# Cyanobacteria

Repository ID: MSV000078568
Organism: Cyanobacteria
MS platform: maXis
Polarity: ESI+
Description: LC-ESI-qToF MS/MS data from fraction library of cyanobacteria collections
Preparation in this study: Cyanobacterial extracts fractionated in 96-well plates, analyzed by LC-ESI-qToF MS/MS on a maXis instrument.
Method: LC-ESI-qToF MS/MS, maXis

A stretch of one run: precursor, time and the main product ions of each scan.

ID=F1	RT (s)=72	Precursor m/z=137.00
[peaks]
> peak 90.48 / 379
> peak 98.00 / 999
> peak 99.49 / 847
> peak 107.00 / 785
> peak 108.49 / 406
> peak 116.00 / 681
> peak 116.93 / 173
> peak 117.50 / 177
> peak 125.01 / 271
> peak 127.51 / 206

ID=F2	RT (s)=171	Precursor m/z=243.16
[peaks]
> peak 95.09 / 59
> peak 157.07 / 46
> peak 162.97 / 150
> peak 167.10 / 56
> peak 180.98 / 85
> peak 181.07 / 54
> peak 197.03 / 40
> peak 220.12 / 41
> peak 229.02 / 45
> peak 243.16 / 999

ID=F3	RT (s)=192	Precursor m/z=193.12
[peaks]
> peak 126.53 / 94
> peak 127.50 / 89
> peak 146.09 / 105
> peak 149.11 / 89
> peak 150.06 / 91
> peak 150.95 / 140
> peak 151.55 / 96
> peak 160.07 / 110
> peak 162.04 / 101
> peak 193.12 / 999

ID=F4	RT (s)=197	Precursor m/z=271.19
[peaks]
> peak 116.97 / 73
> peak 161.09 / 80
> peak 165.12 / 78
> peak 191.15 / 70
> peak 193.12 / 189
> peak 203.00 / 70
> peak 214.43 / 73
> peak 219.08 / 73
> peak 271.13 / 111
> peak 271.18 / 999

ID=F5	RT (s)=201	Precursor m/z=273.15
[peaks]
> peak 121.14 / 39
> peak 141.09 / 55
> peak 147.54 / 40
> peak 210.03 / 38
> peak 216.94 / 52
> peak 233.16 / 52
> peak 244.11 / 39
> peak 255.14 / 50
> peak 271.19 / 317
> peak 273.15 / 999

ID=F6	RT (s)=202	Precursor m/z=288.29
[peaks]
> peak 46.70 / 120
> peak 120.11 / 93
> peak 159.00 / 127
> peak 161.10 / 99
> peak 209.11 / 99
> peak 225.07 / 101
> peak 233.15 / 97
> peak 266.09 / 103
> peak 271.94 / 104
> peak 288.29 / 999

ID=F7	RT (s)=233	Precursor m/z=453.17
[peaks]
> peak 183.54 / 63
> peak 257.19 / 62
> peak 291.11 / 69
> peak 345.77 / 75
> peak 359.55 / 70
> peak 393.69 / 62
> peak 412.16 / 65
> peak 420.30 / 65
> peak 431.22 / 63
> peak 453.17 / 999

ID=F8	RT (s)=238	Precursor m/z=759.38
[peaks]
> peak 374.85 / 46
> peak 377.78 / 54
> peak 396.93 / 36
> peak 434.75 / 41
> peak 437.19 / 999
> peak 438.20 / 153
> peak 439.20 / 125
> peak 440.22 / 37
> peak 441.30 / 51
> peak 673.95 / 44

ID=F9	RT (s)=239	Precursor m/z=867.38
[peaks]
> peak 123.12 / 81
> peak 453.17 / 999
> peak 454.17 / 371
> peak 455.17 / 179
> peak 456.16 / 87
> peak 459.99 / 74
> peak 548.86 / 90
> peak 776.35 / 81
> peak 786.70 / 78
> peak 828.43 / 83

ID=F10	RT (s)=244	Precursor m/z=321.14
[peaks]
> peak 59.52 / 89
> peak 162.97 / 108
> peak 180.99 / 205
> peak 240.99 / 122
> peak 242.13 / 86
> peak 257.14 / 87
> peak 272.57 / 89
> peak 302.79 / 94
> peak 319.23 / 101
> peak 321.13 / 999

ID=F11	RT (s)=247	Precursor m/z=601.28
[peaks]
> peak 191.11 / 109
> peak 195.98 / 78
> peak 197.18 / 80
> peak 226.96 / 77
> peak 279.10 / 212
> peak 338.80 / 87
> peak 345.17 / 999
> peak 345.22 / 83
> peak 346.18 / 241
> peak 525.78 / 81

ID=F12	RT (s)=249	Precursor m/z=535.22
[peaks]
> peak 200.03 / 78
> peak 206.70 / 75
> peak 269.07 / 76
> peak 278.21 / 81
> peak 279.10 / 999
> peak 280.10 / 336
> peak 281.11 / 75
> peak 311.88 / 78
> peak 346.16 / 79
> peak 354.69 / 108
